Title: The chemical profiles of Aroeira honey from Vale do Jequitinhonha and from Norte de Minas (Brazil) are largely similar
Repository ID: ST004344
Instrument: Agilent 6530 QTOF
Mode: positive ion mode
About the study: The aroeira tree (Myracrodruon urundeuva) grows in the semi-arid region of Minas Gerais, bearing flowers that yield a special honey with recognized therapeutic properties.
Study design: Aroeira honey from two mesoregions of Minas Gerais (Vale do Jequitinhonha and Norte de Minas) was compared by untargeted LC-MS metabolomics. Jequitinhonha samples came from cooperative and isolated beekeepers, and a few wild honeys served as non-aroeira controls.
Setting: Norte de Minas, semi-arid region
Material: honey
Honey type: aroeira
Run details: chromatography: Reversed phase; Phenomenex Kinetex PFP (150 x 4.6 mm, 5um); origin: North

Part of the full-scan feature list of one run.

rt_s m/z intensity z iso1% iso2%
158 270.097 1.8e3 - - -
158 112.076 1.2e3 - - -
158 783.227 1.2e3 2 98 -
158 1273.409 1.0e3 - - -
158 482.190 3.0e3 - - -
158 370.155 1.9e3 - - -
158 602.231 1.5e3 - - -
158 1369.417 1.2e3 - - -
158 506.348 1.1e3 - - -
159 140.068 4.1e3 - - -
159 1117.331 3.4e3 2 107 -
159 1063.264 2.9e3 1 40 -
159 1101.352 2.6e3 2 97 -
159 1361.428 2.1e3 2 116 -
159 1047.290 1.7e3 - - -
159 374.149 1.3e3 - - -
159 729.158 1.1e3 - - -
159 871.250 3.8e3 1 29 -
159 1182.376 1.6e3 - - -
159 1442.454 1.5e3 2 120 -
159 229.069 1.2e3 - - -
160 946.274 3.6e3 2 75 -
160 1033.307 3.4e3 1 34 -
160 597.187 3.3e3 2 70 -
160 578.217 3.1e3 - - -
160 849.267 3.0e3 2 92 -
160 1198.357 2.5e3 2 82 -
160 517.163 2.0e3 - - -
160 930.296 1.9e3 2 94 -
160 396.035 1.4e3 - - -
160 757.129 1.4e3 - - -
160 469.113 1.3e3 - - -
160 304.104 1.2e3 - - -
160 1279.382 1.1e3 2 105 -
160 1193.374 1.1e3 - - -
160 1209.342 1.0e3 - - -
160 615.183 9.8e2 - - -
160 1019.309 3.7e3 2 62 -
160 1271.397 3.4e3 2 91 -
160 694.190 2.9e3 2 43 -
160 532.639 2.9e3 2 81 -
160 549.143 2.4e3 - - -
160 1355.432 2.2e3 - - -
160 282.106 2.2e3 - - -
160 549.092 2.2e3 - - -
160 678.216 1.9e3 - - -
160 498.067 1.6e3 - - -
160 358.150 1.5e3 - - -
160 351.070 1.2e3 - - -
160 1225.312 1.2e3 - - -
161 287.125 3.8e3 - - -
161 305.136 3.7e3 - - -
161 540.229 3.3e3 - - -
161 345.103 2.9e3 - - -
161 439.054 2.8e3 - - -
161 337.022 2.3e3 - - -
161 254.114 2.3e3 - - -
161 407.105 2.1e3 - - -
161 423.084 2.0e3 - - -
161 307.106 1.7e3 - - -
161 113.023 1.5e3 - - -
161 499.070 1.4e3 - - -
161 558.090 1.3e3 - - -
161 129.053 1.2e3 - - -
161 901.209 1.2e3 - - -
161 513.120 1.2e3 - - -
161 124.038 1.0e3 - - -
161 523.220 1.0e3 - - -
161 614.179 4.2e3 - - -
161 174.112 4.1e3 - - -
161 398.156 4.0e3 - - -
161 305.134 4.0e3 - - -
161 188.092 3.6e3 - - -
161 395.103 3.5e3 - - -
161 592.235 3.4e3 1 36 -
161 205.083 3.3e3 - - -
161 346.110 2.4e3 - - -
161 392.156 2.1e3 - - -
161 511.125 2.1e3 - - -
161 558.239 2.1e3 - - -
161 271.041 1.8e3 - - -
161 170.082 1.6e3 - - -
161 124.075 1.5e3 - - -
161 187.072 1.5e3 - - -
161 180.085 1.4e3 - - -
161 344.135 1.4e3 - - -
161 205.053 1.3e3 - - -
161 480.189 1.3e3 - - -
161 266.160 1.1e3 - - -
162 394.171 3.8e3 - - -
162 452.176 3.6e3 - - -
162 434.119 3.3e3 - - -
162 361.080 3.2e3 - - -
162 264.142 2.9e3 - - -
162 286.127 2.9e3 - - -
162 367.168 2.8e3 - - -
162 472.196 2.7e3 - - -
162 205.081 2.6e3 - - -
162 306.153 2.1e3 - - -
162 376.158 2.1e3 - - -
162 246.135 2.0e3 - - -
162 370.162 1.9e3 - - -
162 721.147 1.8e3 - - -
162 156.103 1.8e3 - - -
162 630.224 1.7e3 - - -
162 741.154 1.6e3 - - -
162 270.102 1.6e3 - - -
162 280.058 1.5e3 - - -
162 531.152 1.5e3 - - -
162 453.110 1.5e3 - - -
162 243.016 1.5e3 - - -
162 348.162 1.5e3 - - -
162 532.218 1.3e3 - - -
162 218.071 1.1e3 - - -
162 190.105 1.0e3 - - -
162 309.126 9.9e2 - - -
162 264.075 3.6e3 2 37 -
162 522.213 3.4e3 - - -
162 318.153 3.1e3 - - -
162 321.115 2.7e3 - - -
162 579.100 2.7e3 - - -
162 245.052 2.5e3 - - -
162 321.050 2.5e3 - - -
162 379.032 2.5e3 - - -
162 185.040 2.4e3 - - -
162 664.206 2.4e3 - - -
162 196.098 2.2e3 - - -
162 510.155 2.0e3 - - -
162 136.039 1.9e3 - - -
162 307.060 1.9e3 - - -
162 200.091 1.8e3 - - -
162 396.143 1.8e3 - - -
162 428.120 1.5e3 - - -
162 202.108 1.3e3 - - -
162 182.081 1.3e3 - - -
162 275.993 1.3e3 - - -
162 288.079 1.2e3 - - -
162 443.188 1.2e3 - - -
162 273.027 1.1e3 - - -
162 581.099 1.1e3 - - -
162 364.158 1.0e3 - - -
163 397.043 3.6e3 - - -
163 307.011 3.4e3 - - -
163 247.040 3.3e3 - - -
163 261.029 3.2e3 - - -
163 110.063 2.4e3 - - -
163 502.154 2.3e3 - - -
163 100.076 1.4e3 - - -
163 365.062 1.4e3 - - -
163 355.110 1.3e3 - - -
163 533.153 3.3e3 2 46 -
163 187.018 3.2e3 - - -
163 167.022 2.4e3 - - -
163 122.096 2.3e3 - - -
163 361.162 2.2e3 - - -
163 369.030 2.0e3 - - -
163 199.020 2.0e3 - - -
163 289.052 2.0e3 - - -
163 282.076 1.8e3 - - -
163 154.086 1.5e3 - - -
163 247.079 1.5e3 - - -
163 186.076 1.4e3 - - -
163 280.052 1.4e3 - - -
163 821.162 1.3e3 - - -
163 351.065 1.3e3 - - -
163 283.040 1.2e3 - - -
163 182.534 1.2e3 - - -
163 387.040 1.1e3 - - -
163 595.073 1.0e3 - - -
164 169.008 4.1e3 - - -
164 182.996 3.7e3 - - -
164 106.065 3.2e3 - - -
164 369.099 2.9e3 - - -
164 759.161 2.6e3 - - -
164 243.019 1.7e3 - - -
164 585.111 1.2e3 - - -
164 309.012 1.1e3 - - -
164 212.925 9.9e2 - - -
164 433.020 3.3e3 1 32 54
164 277.050 2.6e3 - - -
164 331.060 2.3e3 - - -
164 205.029 2.0e3 - - -
164 302.141 1.9e3 - - -
164 241.028 1.9e3 - - -
164 273.076 1.9e3 - - -
164 183.047 1.7e3 - - -
164 252.958 1.4e3 - - -
164 192.042 1.3e3 - - -
164 761.157 1.2e3 - - -
164 599.107 1.1e3 - - -
165 158.081 4.0e3 - - -
165 234.990 3.1e3 - - -
165 145.009 2.7e3 - - -
165 140.985 2.2e3 - - -
165 362.150 1.7e3 - - -
165 231.018 1.3e3 - - -
165 207.030 1.2e3 - - -
165 176.967 9.6e2 - - -
165 291.039 3.4e3 - - -
165 124.991 2.5e3 - - -
